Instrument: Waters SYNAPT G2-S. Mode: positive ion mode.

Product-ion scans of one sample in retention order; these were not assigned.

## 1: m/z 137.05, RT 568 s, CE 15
mz|Abundance
51.41|41.1
71.01|42.2
72.16|51.9
91.39|82.3
95.05|100.0
96.97|34.8
100.11|31.5
102.22|46.7
105.06|57.4
105.66|43.4
109.99|60.8
110.66|78.2
124.36|50.4
126.10|60.4

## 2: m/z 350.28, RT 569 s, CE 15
mz|Abundance
59.03|14.5
87.07|100.0
113.10|21.5
115.07|15.1
115.10|65.0
116.11|10.1
129.64|9.9
133.11|9.8
171.13|29.3
171.14|12.4
185.07|13.1
216.07|10.5
264.41|12.2
341.55|10.1

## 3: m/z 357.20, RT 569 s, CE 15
mz|Abundance
119.01|50.9
149.04|36.0
179.05|100.0
185.98|93.4
187.02|28.5
192.92|28.1
199.12|31.2
213.61|26.3
246.83|37.3
255.17|27.6
282.38|29.0
299.06|68.4
300.65|47.8
320.13|36.8

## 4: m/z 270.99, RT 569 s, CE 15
mz|Abundance
69.56|17.2
91.00|19.0
109.01|16.2
109.01|68.2
109.14|18.3
116.96|17.0
118.96|16.1
119.10|22.8
135.00|18.5
144.99|100.0
146.99|74.6
208.99|15.9
213.06|23.8
251.06|17.2

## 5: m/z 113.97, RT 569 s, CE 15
mz|Abundance
65.81|100.0

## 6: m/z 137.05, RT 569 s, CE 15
mz|Abundance
93.59|30.0
95.98|52.0
97.98|76.0
119.10|92.0
137.11|100.0

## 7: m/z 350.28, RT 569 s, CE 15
mz|Abundance
87.07|62.9
91.03|9.3
107.06|10.6
115.07|31.6
115.10|100.0
133.11|12.0
143.10|15.3
154.09|9.8
165.51|9.3
171.13|56.6
189.11|14.1
191.49|9.3
332.21|9.1
350.28|30.4

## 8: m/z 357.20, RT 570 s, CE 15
mz|Abundance
57.04|51.6
109.11|42.1
119.01|100.0
120.01|68.6
123.07|57.9
131.09|49.0
179.05|52.8
189.13|56.6
197.05|44.7
219.08|48.4
244.07|49.0
324.26|47.8
326.99|53.5
342.24|62.9

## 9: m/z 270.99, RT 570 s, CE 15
mz|Abundance
80.98|16.7
119.01|38.7
131.10|18.7
135.04|17.8
138.99|14.4
141.08|20.3
144.99|100.0
146.99|45.8
147.08|27.3
195.05|21.8
195.08|18.4
201.14|30.5
229.94|27.8
271.11|24.0

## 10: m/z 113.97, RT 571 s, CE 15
mz|Abundance
62.55|100.0
77.05|96.1
98.97|63.5

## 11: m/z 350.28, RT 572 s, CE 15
mz|Abundance
87.07|96.8
100.08|24.7
115.07|33.3
115.10|100.0
132.20|18.3
143.10|52.6
150.49|20.7
171.13|53.3
212.88|19.9
279.30|15.4
291.12|21.8
307.11|15.4
322.33|21.1
350.28|27.3

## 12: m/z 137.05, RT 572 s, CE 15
mz|Abundance
71.59|100.0
76.34|28.7
81.03|12.1
92.19|27.0
97.05|13.2
97.06|25.9
98.71|66.1
98.97|98.8
99.38|56.3
102.72|13.1
112.90|28.7
124.53|23.6
137.05|16.0

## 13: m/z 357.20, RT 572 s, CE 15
mz|Abundance
78.99|15.8
168.15|17.2
179.05|100.0
180.05|22.8
195.04|44.1
200.69|16.0
206.17|15.8
246.82|44.8
254.11|19.1
292.96|42.7
299.19|23.3
302.84|17.4
325.26|20.8
333.70|27.6

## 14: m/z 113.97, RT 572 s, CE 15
mz|Abundance
66.29|100.0
81.56|31.3
91.42|67.0
95.11|34.4

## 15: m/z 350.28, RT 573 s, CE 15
mz|Abundance
87.07|46.9
89.05|10.1
91.03|12.8
115.07|45.8
115.10|100.0
116.10|10.3
116.11|11.4
143.10|28.9
155.10|10.1
171.13|29.6
171.14|20.3
172.14|21.3
207.06|12.8
218.16|13.4

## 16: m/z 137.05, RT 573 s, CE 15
mz|Abundance
88.32|18.4
96.97|78.6
98.97|15.6
98.97|85.4
99.37|26.5
136.80|95.9
137.11|100.0

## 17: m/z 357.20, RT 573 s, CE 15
mz|Abundance
121.02|33.9
151.05|33.8
179.05|38.4
182.91|31.9
195.04|56.3
197.06|49.0
207.61|100.0
209.15|29.8
215.10|26.5
243.47|24.9
267.19|24.5
294.95|27.8
342.04|27.8
342.07|25.7

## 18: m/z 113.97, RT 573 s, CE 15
mz|Abundance
72.82|71.4
85.33|20.9
99.78|100.0
108.34|30.8
114.10|28.6
114.12|25.3

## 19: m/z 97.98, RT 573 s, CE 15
mz|Abundance
90.32|100.0

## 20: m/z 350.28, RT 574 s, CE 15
mz|Abundance
78.55|16.2
87.07|78.9
115.07|23.0
115.10|100.0
116.11|13.8
127.39|38.3
128.13|15.7
143.10|14.5
171.14|19.9
189.37|24.5
211.03|14.2
279.89|22.7
287.13|15.0
350.28|20.1

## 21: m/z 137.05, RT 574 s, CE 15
mz|Abundance
53.02|43.8
56.50|42.8
83.07|27.6
85.49|44.8
91.43|18.1
96.97|48.6
97.97|23.6
97.98|16.2
103.21|97.1
111.08|33.3
124.05|100.0

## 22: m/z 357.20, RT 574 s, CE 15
mz|Abundance
97.11|40.3
119.01|33.1
133.16|30.9
158.11|24.0
179.05|37.2
201.14|31.6
219.08|62.9
262.29|79.4
278.68|100.0
310.11|22.8
311.06|23.1
323.53|22.2
342.18|42.5
357.22|28.1

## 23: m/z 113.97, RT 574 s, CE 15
mz|Abundance
105.23|100.0
113.97|92.3

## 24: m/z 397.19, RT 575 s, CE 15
mz|Abundance
120.01|12.2
128.07|14.2
154.04|16.5
179.05|14.2
195.04|13.1
228.52|17.5
239.11|15.6
264.96|11.9
337.21|22.4
362.78|12.2
381.33|13.1
382.32|11.3
397.19|100.0
397.28|11.9

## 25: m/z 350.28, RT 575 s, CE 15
mz|Abundance
59.04|18.9
87.07|76.5
88.07|17.5
115.10|100.0
117.08|8.2
143.10|28.7
155.10|9.0
159.94|7.6
171.13|38.4
172.13|11.0
205.12|9.2
207.15|8.2
225.61|7.9
350.28|7.9

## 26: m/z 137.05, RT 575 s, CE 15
mz|Abundance
98.37|34.1
98.97|100.0
111.82|34.1
115.24|34.1
131.64|38.7
134.07|31.8

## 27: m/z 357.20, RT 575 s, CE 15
mz|Abundance
97.08|30.3
161.06|39.5
169.17|58.8
179.05|100.0
180.05|44.7
186.88|39.9
197.06|39.9
197.07|39.9
197.19|30.3
249.04|43.8
255.09|33.3
326.99|42.1
331.14|32.4
341.27|30.3

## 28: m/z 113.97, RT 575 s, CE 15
mz|Abundance
86.17|100.0

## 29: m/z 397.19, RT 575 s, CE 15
mz|Abundance
156.05|11.6
179.05|13.5
195.05|40.7
197.99|12.3
211.13|18.3
232.08|13.3
262.16|12.3
268.14|14.9
303.73|40.9
337.13|12.6
350.29|22.3
381.32|37.0
382.33|31.2
397.19|100.0

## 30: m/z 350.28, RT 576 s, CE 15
mz|Abundance
57.10|26.5
85.89|24.6
87.07|25.6
88.07|13.6
101.47|32.1
109.67|15.3
115.10|100.0
131.99|37.1
132.25|17.3
143.10|23.1
171.13|51.8
173.30|16.8
209.93|21.8
350.28|32.0

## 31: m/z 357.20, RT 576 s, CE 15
mz|Abundance
87.99|24.6
119.01|26.7
134.11|36.4
136.08|38.5
151.27|29.1
179.05|100.0
195.05|21.8
214.41|39.2
240.26|39.5
255.08|28.4
278.57|32.6
304.84|91.2
337.06|40.2
340.05|34.3

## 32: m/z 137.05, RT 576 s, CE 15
mz|Abundance
83.95|100.0
83.99|3.3
88.83|46.5
90.82|5.3
91.68|14.4
93.81|7.9
93.86|5.5
98.97|3.3
111.00|25.3
122.07|8.1
126.02|8.6
134.70|7.2
137.11|9.8

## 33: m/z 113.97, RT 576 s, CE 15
mz|Abundance
77.01|100.0
104.96|70.6

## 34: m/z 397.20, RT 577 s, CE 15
mz|Abundance
120.98|15.8
146.06|15.1
169.96|56.2
172.87|19.8
179.05|17.6
263.51|15.1
289.00|17.6
338.06|18.4
381.33|42.8
382.33|18.8
383.33|22.7
387.27|17.0
397.19|100.0
397.27|29.5

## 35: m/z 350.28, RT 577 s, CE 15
mz|Abundance
85.02|8.5
87.07|100.0
89.07|8.6
115.07|28.0
115.10|82.5
116.07|18.3
117.08|9.6
141.00|9.8
143.10|29.4
171.13|51.5
179.03|8.7
218.17|12.9
294.25|25.0
350.29|26.0

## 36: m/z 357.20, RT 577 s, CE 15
mz|Abundance
66.53|41.8
75.03|37.8
106.85|42.4
119.01|43.5
123.02|88.7
129.08|52.0
179.05|100.0
191.07|48.6
194.54|42.4
195.04|60.4
254.30|53.1
298.25|52.0
300.23|52.5
319.18|51.4

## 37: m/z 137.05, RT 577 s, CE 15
mz|Abundance
96.97|84.0
98.97|100.0
113.53|54.0
115.06|30.0
137.05|36.0

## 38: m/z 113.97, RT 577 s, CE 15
mz|Abundance
77.01|100.0

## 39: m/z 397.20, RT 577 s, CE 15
mz|Abundance
84.09|12.9
119.01|11.4
161.11|10.9
179.05|33.3
195.05|16.3
219.08|11.2
233.63|13.9
265.21|12.9
310.03|11.7
323.25|17.3
378.31|14.0
380.31|16.8
381.32|14.9
397.19|100.0

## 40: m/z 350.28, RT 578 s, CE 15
mz|Abundance
59.04|19.2
87.05|15.0
87.07|78.2
89.05|14.3
104.79|14.5
115.07|35.9
115.10|100.0
125.74|29.9
125.83|20.0
143.10|32.3
155.07|24.4
171.13|65.2
172.14|23.7
350.29|19.1

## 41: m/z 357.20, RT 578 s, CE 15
mz|Abundance
64.38|22.1
111.02|20.7
119.00|19.2
121.02|25.4
162.14|21.5
172.88|21.5
179.05|78.3
195.05|29.0
215.94|100.0
257.76|27.9
279.55|32.3
313.97|18.2
315.08|17.4
316.33|24.0

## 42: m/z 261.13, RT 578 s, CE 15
mz|Abundance
77.04|12.4
91.06|31.7
92.24|12.9
122.11|12.7
145.04|15.9
151.13|15.4
152.88|15.9
171.10|16.6
179.10|13.2
180.05|35.3
182.98|15.9
215.10|11.5
232.63|18.0
261.13|100.0

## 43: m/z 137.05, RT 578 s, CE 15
mz|Abundance
60.45|65.9
72.64|25.3
93.13|39.6
96.08|89.0
96.97|69.2
98.97|93.4
111.24|75.8
115.06|61.5
117.96|100.0

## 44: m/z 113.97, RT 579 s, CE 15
mz|Abundance
56.83|55.3
68.11|100.0

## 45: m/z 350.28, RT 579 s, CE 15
mz|Abundance
87.03|17.9
87.07|62.0
88.07|12.8
89.05|32.8
105.06|12.3
115.07|27.2
115.10|100.0
143.10|12.9
144.10|15.4
171.14|56.4
173.13|14.4
225.04|12.8
233.93|22.1
350.29|24.8

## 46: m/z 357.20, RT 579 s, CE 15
mz|Abundance
79.96|26.8
116.06|29.5
119.02|77.5
135.01|29.9
146.04|28.3
179.05|100.0
182.18|31.9
195.04|31.9
237.10|29.5
240.20|53.2
255.09|52.0
269.17|28.3
324.26|37.0
338.25|28.0

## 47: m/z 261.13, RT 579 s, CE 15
mz|Abundance
107.08|42.8
121.07|78.1
124.07|51.3
150.11|57.1
153.12|55.5
168.10|100.0
172.12|58.0
179.10|47.9
180.50|55.5
180.97|47.3
187.09|51.3
188.13|75.6
225.18|49.6
261.13|68.9

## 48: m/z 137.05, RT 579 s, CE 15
mz|Abundance
98.97|52.4
100.94|45.2
100.97|100.0
120.03|81.0

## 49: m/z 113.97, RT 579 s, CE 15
mz|Abundance
88.73|100.0

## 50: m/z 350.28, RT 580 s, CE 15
mz|Abundance
59.04|20.5
87.07|100.0
115.07|54.0
115.10|94.5
115.39|37.9
126.73|23.6
129.12|27.1
143.10|22.8
143.10|20.4
147.44|41.3
161.74|34.2
171.13|57.4
342.77|20.5
350.28|24.3

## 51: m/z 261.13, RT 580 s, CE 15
mz|Abundance
69.04|41.8
117.08|38.9
120.00|42.8
123.09|35.7
142.09|42.8
158.11|32.2
162.94|29.3
198.95|39.4
202.09|34.6
205.18|45.7
207.05|30.8
234.18|37.0
261.13|100.0
261.17|46.1

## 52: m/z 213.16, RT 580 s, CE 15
mz|Abundance
59.19|53.6
63.01|100.0
103.06|42.3
115.06|56.7
133.94|49.5
145.11|41.2
152.07|83.5
157.11|49.5
164.51|46.4
169.01|55.7
175.03|70.1
177.03|44.3
206.51|80.4
213.16|71.1

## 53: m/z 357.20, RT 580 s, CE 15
mz|Abundance
68.89|27.1
78.99|29.3
119.01|35.9
159.09|24.2
179.05|100.0
183.13|38.9
203.28|28.6
222.90|32.6
223.02|26.0
246.08|34.8
316.22|27.1
318.91|24.2
324.26|27.1
333.31|34.8

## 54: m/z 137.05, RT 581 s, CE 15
mz|Abundance
70.58|84.1
98.97|73.9
119.01|100.0
137.11|54.3

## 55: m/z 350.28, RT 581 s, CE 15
mz|Abundance
59.04|16.8
87.07|61.9
89.05|10.5
115.07|38.3
115.10|100.0
116.11|13.1
117.10|15.1
143.10|17.8
145.14|9.5
171.13|100.0
173.13|12.4
203.05|7.9
276.17|9.6
332.04|23.6

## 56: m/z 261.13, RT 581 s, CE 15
mz|Abundance
56.89|18.9
109.11|15.3
141.07|20.2
146.11|19.2
148.12|15.3
164.16|13.0
166.94|22.8
169.01|20.5
180.11|14.8
191.10|23.9
193.07|19.2
203.19|12.7
223.15|14.3
261.13|100.0

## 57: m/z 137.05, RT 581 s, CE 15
mz|Abundance
95.89|27.8
97.98|40.7
98.97|79.6
108.10|100.0
115.07|53.7

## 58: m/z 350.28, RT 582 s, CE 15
mz|Abundance
59.04|10.6
87.07|62.7
88.07|10.0
105.27|12.6
115.10|100.0
116.10|8.6
116.11|23.6
143.10|41.6
144.34|8.9
171.13|50.9
316.92|18.3
321.69|9.6
337.69|10.3
350.28|11.6

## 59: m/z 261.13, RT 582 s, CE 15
mz|Abundance
81.07|18.2
146.11|16.0
148.12|15.1
171.89|24.9
179.05|30.2
181.06|28.2
189.09|21.9
215.13|16.5
245.18|15.7
245.19|21.6
251.50|42.0
257.90|15.4
261.13|100.0
261.17|24.9

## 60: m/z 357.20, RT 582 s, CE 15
mz|Abundance
119.10|18.5
141.06|29.2
179.05|37.3
195.04|23.6
196.04|21.1
197.97|17.3
218.32|100.0
226.23|18.3
259.24|19.6
297.13|36.3
311.21|20.8
317.21|18.3
318.55|65.2
322.26|20.1

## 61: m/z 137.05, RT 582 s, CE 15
mz|Abundance
66.14|40.5
105.62|85.2
128.38|57.5
137.05|72.4
137.11|100.0

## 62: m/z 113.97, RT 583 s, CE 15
mz|Abundance
61.95|82.0
65.23|100.0
84.66|74.4

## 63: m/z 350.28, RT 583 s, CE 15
mz|Abundance
59.04|9.9
87.07|53.7
89.05|9.1
105.08|11.5
115.06|12.7
115.10|100.0
143.10|19.0
147.00|7.2
171.13|46.5
172.14|12.1
190.93|8.0
340.99|10.9
350.28|25.8
350.29|9.6

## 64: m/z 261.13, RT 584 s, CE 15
mz|Abundance
93.08|13.3
95.06|8.1
107.08|11.4
118.05|12.6
121.11|10.2
129.08|10.8
154.39|9.9
156.10|10.2
166.10|10.0
173.14|11.0
207.05|9.7
211.16|12.7
232.96|9.7
261.13|100.0

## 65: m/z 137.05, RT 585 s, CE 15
mz|Abundance
96.97|100.0
99.25|14.7
107.30|43.0

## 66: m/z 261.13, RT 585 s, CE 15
mz|Abundance
60.32|24.1
66.65|24.9
90.90|24.4
94.08|27.8
96.06|29.2
112.80|40.4
135.10|23.4
154.56|100.0
163.09|39.6
173.39|43.6
191.02|25.2
203.17|36.7
213.93|23.8
261.13|61.1

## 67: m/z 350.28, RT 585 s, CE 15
mz|Abundance
59.04|10.7
87.03|11.8
87.07|63.3
88.07|10.9
115.06|35.4
115.10|100.0
133.11|15.6
143.10|45.4
148.05|14.3
171.13|47.0
173.13|21.2
225.60|16.6
306.50|22.8
350.28|39.2

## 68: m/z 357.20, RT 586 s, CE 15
mz|Abundance
56.97|36.0
61.12|26.9
117.08|38.4
119.01|37.2
135.07|34.7
144.06|39.7
147.13|54.5
147.68|27.7
149.11|26.9
153.79|71.1
179.05|45.9
231.11|47.9
238.84|28.5
310.19|100.0

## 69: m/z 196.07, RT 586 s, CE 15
mz|Abundance
106.07|55.5
107.63|11.8
113.97|22.0
119.01|11.2
121.02|9.2
133.02|9.2
136.98|10.1
140.04|18.1
151.02|9.3
152.04|16.4
157.43|27.0
179.05|20.6
180.05|19.0
196.07|100.0

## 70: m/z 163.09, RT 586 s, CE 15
mz|Abundance
75.03|6.8
77.04|18.8
101.97|10.2
105.04|34.8
107.09|15.6
117.08|22.6
119.01|12.2
133.03|12.4
133.06|12.2
135.10|7.9
135.67|100.0
137.02|9.0
149.05|7.2
161.05|6.6

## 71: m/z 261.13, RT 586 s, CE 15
mz|Abundance
131.10|99.4
135.00|40.0
151.12|41.2
157.23|57.7
179.05|47.7
180.11|30.6
184.71|31.8
193.01|35.9
198.03|52.9
204.91|100.0
207.13|40.0
261.13|53.0
261.13|95.7
261.26|41.2

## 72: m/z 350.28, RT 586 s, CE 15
mz|Abundance
59.03|33.7
87.03|17.3
87.07|100.0
89.05|30.8
91.03|10.4
115.07|29.0
115.10|79.0
143.10|26.5
158.11|12.4
171.14|45.1
172.13|15.6
204.11|12.5
338.66|11.0
350.28|18.6

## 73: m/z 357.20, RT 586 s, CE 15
mz|Abundance
119.01|82.1
141.00|89.8
161.12|42.0
163.75|27.1
169.01|27.1
169.11|40.1
179.05|100.0
193.06|31.9
207.27|47.8
238.10|43.0
263.09|36.7
269.14|33.3
350.66|47.3
357.12|37.7

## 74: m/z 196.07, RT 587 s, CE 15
mz|Abundance
91.06|17.1
106.07|42.3
113.97|15.4
120.10|13.7
142.96|16.7
160.41|13.0
179.05|47.2
180.03|13.0
181.05|13.0
181.12|15.4
183.08|17.9
196.05|13.2
196.07|50.0
196.07|100.0

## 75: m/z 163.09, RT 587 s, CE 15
mz|Abundance
93.08|64.9
93.27|28.2
94.01|25.9
105.02|23.0
105.04|100.0
115.06|22.1
117.08|25.4
119.02|43.3
121.06|26.3
133.06|21.6
135.00|28.2
148.06|32.5
151.11|24.0
157.16|16.0

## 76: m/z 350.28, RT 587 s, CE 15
mz|Abundance
59.04|14.4
87.03|18.4
87.07|100.0
89.05|14.0
91.39|9.0
115.07|32.7
115.10|90.1
132.32|10.9
143.10|18.6
167.30|11.2
167.66|11.3
171.13|50.8
276.53|11.2
350.28|10.1

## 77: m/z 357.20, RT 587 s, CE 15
mz|Abundance
82.07|42.1
119.01|40.4
121.07|55.2
137.02|75.4
179.05|80.7
179.05|100.0
217.11|49.7
221.08|55.7
239.15|41.5
254.94|61.2
255.08|60.3
260.47|45.9
285.76|57.9
295.06|48.1

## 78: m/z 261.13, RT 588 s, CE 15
mz|Abundance
72.97|53.2
90.02|89.7
108.04|77.8
123.08|52.4
128.07|65.9
147.04|40.5
157.96|58.7
177.11|55.6
187.05|46.0
191.46|55.6
202.14|46.0
243.23|100.0
261.13|54.0
261.17|42.1

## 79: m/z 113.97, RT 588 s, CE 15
mz|Abundance
73.07|11.6
108.45|100.0

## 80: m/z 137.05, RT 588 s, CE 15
mz|Abundance
57.94|40.4
67.04|46.1
88.12|61.5
96.08|100.0
96.97|53.9
105.24|63.5
121.10|34.1

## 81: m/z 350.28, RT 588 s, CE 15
mz|Abundance
59.04|17.3
87.07|100.0
88.07|13.7
89.05|8.1
105.08|9.3
115.07|37.9
115.10|97.2
116.10|16.2
143.10|33.8
171.13|45.6
172.14|12.1
218.17|11.0
296.25|12.7
350.28|14.9

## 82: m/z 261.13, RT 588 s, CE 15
mz|Abundance
91.06|100.0
136.08|92.0
149.15|62.4
151.93|86.1
152.99|63.4
159.93|40.6
165.15|43.6
178.09|52.5
193.00|47.5
203.09|58.4
207.05|69.3
208.05|96.0
223.17|41.6
233.01|53.5

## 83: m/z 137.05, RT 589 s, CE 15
mz|Abundance
98.97|100.0
105.08|44.2
123.07|25.7

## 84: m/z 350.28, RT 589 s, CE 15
mz|Abundance
59.04|8.7
87.07|70.6
88.07|9.9
89.05|16.7
115.10|100.0
116.10|9.7
117.06|6.5
117.08|10.8
143.10|32.1
171.13|63.7
172.14|14.4
173.57|6.5
347.77|7.0
350.28|9.1

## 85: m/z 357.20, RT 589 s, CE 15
mz|Abundance
121.02|33.3
125.94|30.6
135.09|40.1
179.05|100.0
180.05|55.3
195.05|47.9
197.04|32.4
219.09|39.4
229.90|54.6
263.21|41.6
281.48|70.8
298.29|40.1
340.23|57.4
357.39|31.3

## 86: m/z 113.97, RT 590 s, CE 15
mz|Abundance
54.23|100.0
79.12|46.1
98.06|96.3

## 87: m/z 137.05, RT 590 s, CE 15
mz|Abundance
74.13|16.5
93.08|60.4
96.97|100.0
97.97|17.6
98.97|59.3
99.02|53.9
131.68|67.0
132.53|75.8
137.05|27.5

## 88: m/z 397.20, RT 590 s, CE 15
mz|Abundance
75.03|14.9
119.01|16.6
179.04|14.6
179.05|46.6
195.04|13.0
195.05|14.0
219.08|15.7
224.22|16.6
225.99|13.1
307.90|13.6
353.27|19.9
381.33|13.4
382.33|13.4
397.20|100.0

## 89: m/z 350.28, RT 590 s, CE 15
mz|Abundance
59.03|15.4
87.07|100.0
89.05|8.0
103.07|8.0
115.07|33.0
115.10|77.0
116.07|12.4
138.77|33.3
143.10|29.4
144.11|9.0
171.13|60.5
172.13|13.2
218.17|12.4
350.28|26.7

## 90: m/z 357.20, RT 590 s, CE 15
mz|Abundance
96.10|15.9
121.02|21.9
131.09|12.7
135.00|21.7
135.08|10.6
138.15|15.9
179.05|100.0
193.07|13.6
195.05|27.9
196.05|14.3
227.97|14.5
230.06|15.6
256.25|19.8
314.19|15.7

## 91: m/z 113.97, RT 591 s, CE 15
mz|Abundance
59.18|78.6
65.48|52.4
114.10|100.0
